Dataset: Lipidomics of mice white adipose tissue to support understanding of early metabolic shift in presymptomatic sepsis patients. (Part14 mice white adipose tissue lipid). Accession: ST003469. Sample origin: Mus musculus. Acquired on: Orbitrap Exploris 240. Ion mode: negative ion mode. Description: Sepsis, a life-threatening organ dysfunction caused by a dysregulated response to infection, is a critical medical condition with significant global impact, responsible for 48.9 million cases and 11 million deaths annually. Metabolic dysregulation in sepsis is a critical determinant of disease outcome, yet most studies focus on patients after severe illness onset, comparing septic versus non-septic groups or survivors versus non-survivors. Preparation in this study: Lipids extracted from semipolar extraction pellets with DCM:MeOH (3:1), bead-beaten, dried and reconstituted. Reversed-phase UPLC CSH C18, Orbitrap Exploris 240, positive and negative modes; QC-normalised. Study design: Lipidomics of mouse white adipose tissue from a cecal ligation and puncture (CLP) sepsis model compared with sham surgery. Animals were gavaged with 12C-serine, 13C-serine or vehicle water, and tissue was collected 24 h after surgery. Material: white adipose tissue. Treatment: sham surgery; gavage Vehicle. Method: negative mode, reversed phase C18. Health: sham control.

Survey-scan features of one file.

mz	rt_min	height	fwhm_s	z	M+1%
686.513	9.72	2.8e5	12	1	47
898.578	9.74	7.7e5	14	1	43
461.116	9.74	3.0e5	23	1	39
1028.536	9.74	2.1e5	15	-	-
594.123	9.74	1.7e5	9	1	56
593.122	9.75	2.6e5	12	-	-
820.562	9.75	2.3e5	14	-	-
995.074	9.75	1.8e5	13	-	-
966.557	9.78	2.0e5	33	-	-
808.101	9.78	1.7e5	15	-	-
1040.121	9.79	1.8e5	14	1	67
984.042	9.80	2.3e5	9	-	-
992.073	9.81	2.7e5	9	1	81
1056.043	9.81	2.1e5	11	1	92
996.076	9.82	2.9e5	11	1	75
880.606	9.83	4.7e5	11	1	52
807.102	9.83	4.4e5	14	-	-
718.298	9.83	2.7e5	8	1	40
963.119	9.83	2.6e5	8	1	80
986.043	9.83	1.9e5	8	-	-
736.528	9.85	6.8e5	13	1	46
612.520	9.85	2.6e5	9	1	47
1048.011	9.85	2.4e5	8	1	77
982.043	9.85	2.3e5	9	1	85
1046.012	9.85	1.8e5	9	1	89
1038.121	9.85	1.6e5	9	1	77
1028.160	9.87	2.7e5	13	1	57
698.513	9.89	7.6e5	11	1	44
1071.167	9.90	5.5e5	10	1	98
724.310	9.90	1.7e5	9	1	45
624.521	9.91	2.6e5	9	1	40
793.556	9.91	2.3e5	15	-	-
205.840	9.92	5.0e5	42	-	-
209.834	9.96	1.8e5	41	-	-
748.528	10.00	7.1e5	11	1	47
207.837	10.02	5.1e5	42	-	-
215.868	10.02	5.0e5	49	-	-
217.866	10.02	3.4e5	46	-	-
1021.182	10.03	2.2e5	11	-	-
984.206	10.05	3.0e5	11	1	95
766.539	10.05	2.6e5	10	1	45
1019.181	10.06	1.7e5	10	1	102
743.139	10.07	3.9e5	13	1	68
983.205	10.07	3.0e5	15	-	-
1022.183	10.07	1.7e5	11	-	-
595.100	10.08	3.3e5	11	1	47
341.049	10.09	1.9e5	49	1	19
724.528	10.10	6.6e5	24	1	46
1074.093	10.10	3.1e5	10	1	67
299.002	10.10	2.9e5	115	-	-
1073.094	10.10	2.4e5	11	-	-
838.597	10.10	2.1e5	13	1	53
1007.166	10.11	3.2e5	9	1	89
1028.187	10.11	3.1e5	5	1	92
960.549	10.11	3.0e5	12	-	-
261.892	10.11	2.8e5	45	-	-
899.581	10.11	2.6e5	12	1	32
1079.188	10.12	3.8e5	9	1	80
494.106	10.12	2.2e5	35	-	-
820.562	10.12	2.0e5	11	1	48
966.564	10.12	1.6e5	11	-	-
686.513	10.13	8.9e5	11	1	45
803.105	10.13	7.1e5	10	1	77
1037.117	10.13	3.2e5	9	1	86
1102.087	10.13	2.9e5	10	1	71
1072.094	10.13	2.9e5	10	-	-
1003.170	10.13	2.8e5	9	1	78
1036.117	10.13	2.7e5	10	-	-
1100.088	10.13	2.4e5	9	1	98
1002.173	10.13	2.1e5	10	-	-
1001.172	10.13	2.1e5	10	-	-
1013.201	10.13	1.8e5	10	-	-
308.908	10.13	1.8e5	38	-	-
1028.536	10.13	1.8e5	12	1	59
921.150	10.13	1.7e5	9	1	78
898.578	10.14	5.5e5	11	-	-
1011.207	10.14	2.1e5	12	-	-
1082.187	10.17	1.9e5	9	-	-
915.472	10.18	1.9e5	11	1	40
861.446	10.18	1.6e5	11	-	-
784.510	10.19	1.2e6	11	1	45
271.921	10.19	1.9e5	50	-	-
814.490	10.19	1.8e5	10	1	44
852.498	10.20	3.5e5	11	-	-
512.166	10.20	2.4e5	50	1	33
492.109	10.20	2.3e5	34	-	-
774.482	10.20	1.9e5	11	1	45
846.481	10.21	7.2e5	10	1	43
914.468	10.21	3.9e5	11	-	-
229.874	10.21	2.9e5	51	-	-
221.842	10.22	5.9e5	40	-	-
502.138	10.22	3.4e5	44	1	28
856.606	10.22	3.3e5	16	1	48
976.439	10.22	1.8e5	11	1	45
982.455	10.22	1.6e5	12	1	56
760.355	10.23	3.4e5	8	1	41
750.325	10.24	6.3e5	9	1	44
953.121	10.24	3.6e5	12	1	94
754.318	10.24	2.4e5	8	1	34
263.889	10.24	2.1e5	42	-	-
